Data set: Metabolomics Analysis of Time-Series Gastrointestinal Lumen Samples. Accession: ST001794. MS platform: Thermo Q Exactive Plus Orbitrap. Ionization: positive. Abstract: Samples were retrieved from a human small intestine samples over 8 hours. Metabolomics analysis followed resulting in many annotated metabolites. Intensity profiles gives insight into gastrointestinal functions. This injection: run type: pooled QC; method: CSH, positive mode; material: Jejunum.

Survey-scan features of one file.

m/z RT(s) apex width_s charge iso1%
237.0772 408 1.4e5 9 - -
252.0469 409 2.0e5 5 - -
198.1968 409 1.5e5 10 - -
598.8506 409 2.0e5 24 - -
217.1057 409 1.8e5 18 - -
214.1499 410 6.9e5 7 - -
789.6192 410 6.5e5 4 1 47
813.6901 410 2.0e5 6 1 63
636.5590 410 1.7e5 4 - -
398.8994 410 1.6e5 7 - -
302.1418 411 1.5e5 5 - -
534.8748 411 2.1e5 20 - -
943.7409 412 4.7e5 7 1 62
420.8867 412 3.7e5 26 - -
787.6725 412 3.4e5 6 1 49
220.9352 412 2.5e5 28 - -
424.8984 412 2.1e5 23 - -
278.8945 412 1.9e5 15 - -
220.0519 412 1.6e5 15 - -
764.5768 412 1.6e5 6 - -
214.1062 413 5.1e5 27 - -
352.8991 413 3.6e5 25 - -
158.9647 413 3.3e5 40 - -
159.0273 413 1.5e5 12 - -
304.1782 413 1.6e5 4 - -
575.5173 414 7.2e5 6 - -
149.0604 414 3.7e5 4 - -
163.1127 414 2.1e5 4 - -
492.4415 414 1.6e5 2 - -
137.1239 414 5.9e5 5 - -
137.1272 414 3.9e5 5 - -
488.8745 414 2.8e5 26 - -
196.1809 414 1.8e5 19 - -
548.7392 414 1.5e5 4 - -
137.3780 414 1.5e5 4 - -
214.0307 415 7.8e5 10 - -
590.5544 415 3.3e5 4 1 41
294.9402 415 3.2e5 25 - -
153.1392 415 2.4e5 27 - -
137.3747 415 2.1e5 5 - -
205.1233 415 2.1e5 3 - -
589.5328 415 2.0e5 6 - -
138.1283 415 1.5e5 5 - -
219.1763 415 1.5e5 3 - -
604.5690 415 9.5e5 5 1 42
142.9968 415 3.1e5 69 - -
844.6912 415 3.0e5 6 - -
1083.9334 415 2.7e5 5 1 59
144.1317 415 1.8e5 5 - -
214.9579 415 1.7e5 9 - -
213.2285 415 1.5e5 8 - -
214.1479 416 7.8e5 25 - -
822.6468 416 6.4e5 5 1 43
562.5220 416 4.7e5 5 1 37
800.6657 416 3.4e5 4 1 59
448.3516 416 1.5e5 2 - -
866.6730 416 3.9e5 6 - -
1121.9719 416 1.5e5 3 1 87
214.0641 417 2.0e5 8 - -
854.6728 417 2.0e5 3 1 61
845.6941 417 1.8e5 4 - -
586.5431 418 7.9e5 4 1 41
607.4726 418 4.8e5 3 1 54
867.6771 418 2.9e5 4 - -
803.5471 418 2.3e5 3 1 21
436.3289 418 1.9e5 8 - -
430.2453 418 1.6e5 2 - -
211.1945 418 1.5e5 3 - -
258.1508 418 1.4e5 3 - -
214.1096 418 3.1e5 10 - -
981.7779 418 2.1e5 2 1 71
130.1617 418 1.5e5 5 - -
832.6907 418 1.4e5 4 - -
449.3395 419 2.2e5 7 - -
1186.0236 419 2.8e5 1 1 63
639.5228 419 1.4e5 2 - -
214.0331 420 7.3e5 5 - -
214.1133 420 2.2e5 13 - -
1217.0715 420 4.1e5 3 1 72
1008.7966 420 2.6e5 4 1 49
158.1910 420 1.5e5 4 - -
758.2251 421 8.5e5 5 1 74
645.6216 421 6.8e5 5 1 51
685.5020 421 6.0e5 4 1 53
438.3502 421 3.8e5 111 - -
582.5528 421 1.6e5 5 1 29
196.1806 421 1.6e5 2 - -
889.4650 421 1.6e5 2 - -
154.3756 421 1.4e5 3 - -
1212.0401 422 1.0e6 3 1 93
578.5244 422 5.8e5 5 1 25
313.2750 422 5.4e5 5 1 21
1007.7934 422 3.6e5 5 - -
595.5310 422 2.8e5 4 1 37
683.5254 422 2.2e5 3 1 57
701.6845 422 1.9e5 5 - -
821.4775 422 1.4e5 2 - -
682.6371 422 9.1e5 4 1 46
596.5999 422 3.2e5 6 1 44
214.0680 422 1.9e5 3 - -
753.4893 422 1.9e5 4 - -
622.5782 422 1.9e5 4 1 31
675.4725 422 1.4e5 3 1 47
214.1018 422 1.1e6 43 - -
642.5936 422 3.6e5 7 - -
210.0592 422 1.4e5 3 - -
1238.0543 423 9.5e5 3 1 100
594.5483 423 2.0e5 4 - -
297.2632 423 1.6e5 10 - -
678.5695 423 7.4e5 5 1 47
706.6010 423 4.2e5 4 1 57
1034.8127 423 2.3e5 3 - -
769.4765 423 1.6e5 6 - -
359.3283 424 2.2e5 8 - -
214.0349 424 7.2e5 6 - -
214.1062 424 4.4e5 3 - -
198.1775 424 3.3e5 8 - -
350.2556 424 2.9e5 11 - -
294.2442 424 1.9e5 4 - -
837.4646 424 1.7e5 6 - -
652.5906 425 6.5e5 5 1 44
150.0273 425 2.8e5 13 - -
703.4873 425 2.1e5 3 - -
705.5006 425 1.9e5 3 - -
159.6449 425 9.0e5 4 - -
159.8913 425 5.4e5 4 - -
160.8793 425 4.0e5 6 - -
166.6483 425 3.9e5 5 - -
159.8956 425 3.7e5 4 - -
160.8836 425 2.9e5 6 - -
681.6247 425 2.8e5 4 - -
304.1813 425 2.7e5 5 - -
166.6527 425 2.6e5 4 - -
161.1304 425 1.8e5 5 - -
140.4497 425 1.7e5 4 - -
214.0709 426 3.0e5 3 - -
298.2752 426 2.4e5 4 - -
259.1485 426 5.5e5 141 - -
564.5821 426 2.1e5 3 - -
773.4874 426 1.5e5 5 - -
646.5390 426 7.0e5 6 - -
680.6239 426 6.5e5 4 - -
214.0748 426 5.5e5 59 - -
236.1685 426 4.3e5 6 - -
701.4893 426 3.8e5 7 1 57
274.2753 426 3.7e5 72 - -
343.3333 426 3.6e5 16 - -
679.6015 426 3.1e5 4 - -
725.6782 426 2.0e5 4 - -
385.3805 426 2.0e5 8 - -
265.2537 426 1.8e5 3 - -
131.1629 427 9.8e5 53 - -
139.1235 427 8.7e5 44 - -
593.6194 427 5.0e5 4 1 47
283.2645 427 4.4e5 4 - -
594.5839 427 4.1e5 4 1 37
847.4934 427 3.3e5 6 - -
915.4806 427 2.9e5 6 - -
224.2016 427 2.3e5 22 - -
649.6835 427 1.9e5 3 - -
620.5999 427 1.8e5 2 - -
779.5050 427 4.0e5 6 1 69
661.5083 427 3.3e5 7 - -
570.5443 427 3.1e5 4 1 27
151.0971 427 2.3e5 65 - -
383.3648 427 2.2e5 6 - -
635.6683 427 1.9e5 3 - -
728.5035 427 1.8e5 3 - -
341.3178 428 3.0e5 16 - -
366.3745 428 2.1e5 4 - -
616.5669 428 1.6e5 3 - -
663.4567 428 1.5e5 3 - -
1033.8090 428 2.9e5 9 - -
922.7747 429 2.4e5 5 1 43
198.1966 429 1.9e5 6 - -
397.3805 429 1.5e5 8 - -
801.6876 430 1.7e5 5 1 65
214.1456 431 6.4e5 6 - -
463.4502 431 6.3e5 5 1 31
664.5904 431 1.6e5 5 - -
633.5092 432 3.2e5 5 - -
668.5977 432 1.9e5 3 1 27
656.5850 432 1.8e5 5 1 29
629.5572 432 1.7e5 4 - -
594.5481 432 4.0e5 5 1 51
669.5463 432 3.3e5 5 1 40
220.9352 433 2.6e5 102 - -
678.6419 433 1.8e5 5 - -
642.5817 433 1.5e5 3 - -
622.5802 433 5.0e5 6 1 50
628.5542 433 3.0e5 6 - -
927.7294 433 2.8e5 5 1 75
664.6263 433 2.6e5 5 1 52
354.8960 433 1.5e5 6 - -
634.5123 433 1.5e5 4 - -
139.1235 434 7.5e5 7 - -
599.5035 434 7.4e5 5 1 41
814.6796 434 3.0e5 4 1 57
295.2646 434 2.9e5 5 - -
352.2473 434 1.4e5 2 - -
